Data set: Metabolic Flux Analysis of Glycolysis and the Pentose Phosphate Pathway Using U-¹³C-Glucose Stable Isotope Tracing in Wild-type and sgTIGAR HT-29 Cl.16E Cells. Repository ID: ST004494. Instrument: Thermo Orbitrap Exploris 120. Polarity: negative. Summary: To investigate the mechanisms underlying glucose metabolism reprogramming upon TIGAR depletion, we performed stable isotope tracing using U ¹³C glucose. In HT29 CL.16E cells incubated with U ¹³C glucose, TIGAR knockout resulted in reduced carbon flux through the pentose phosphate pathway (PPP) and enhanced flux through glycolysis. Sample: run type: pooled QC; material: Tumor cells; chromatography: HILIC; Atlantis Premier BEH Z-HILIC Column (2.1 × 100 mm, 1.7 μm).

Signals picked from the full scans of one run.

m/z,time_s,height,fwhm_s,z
101.0608,396,1.0e5,4,-
71.0139,397,1.3e5,2,-
158.9390,397,5.3e4,7,-
133.0167,397,2.9e4,4,-
88.9880,397,1.1e5,8,-
75.0088,397,5.2e4,8,-
112.9993,397,3.4e4,7,-
96.0203,397,1.4e5,8,-
74.0247,397,1.4e5,4,-
95.0251,398,2.6e5,5,1
87.0087,398,2.6e5,2,1
112.0122,398,2.0e5,8,1
96.0091,398,1.8e5,3,-
129.0194,398,1.5e5,4,1
98.0247,398,1.4e5,6,1
135.0424,398,1.2e5,5,-
71.0139,398,1.1e5,3,-
118.0159,398,8.7e4,2,-
158.9390,398,4.7e4,3,-
94.0298,398,2.1e4,4,-
112.0137,399,1.7e5,2,-
112.0155,399,4.4e4,3,-
108.0315,400,3.4e4,2,-
80.0016,401,1.1e5,3,-
83.0251,401,1.0e5,11,-
109.0156,401,5.6e4,4,-
102.0560,401,4.6e4,8,-
71.0139,401,1.3e5,2,-
72.9931,401,8.6e4,3,-
111.0201,401,7.3e4,5,-
112.9225,401,5.6e4,4,-
73.0295,402,1.8e5,18,-
118.9926,402,5.0e4,10,-
74.0247,402,1.5e5,5,-
135.0424,402,1.2e5,5,-
119.0170,402,9.9e4,8,-
118.0159,402,7.3e4,3,-
76.9700,402,3.7e4,6,-
134.0472,403,2.6e5,8,-
116.0717,403,1.5e5,4,-
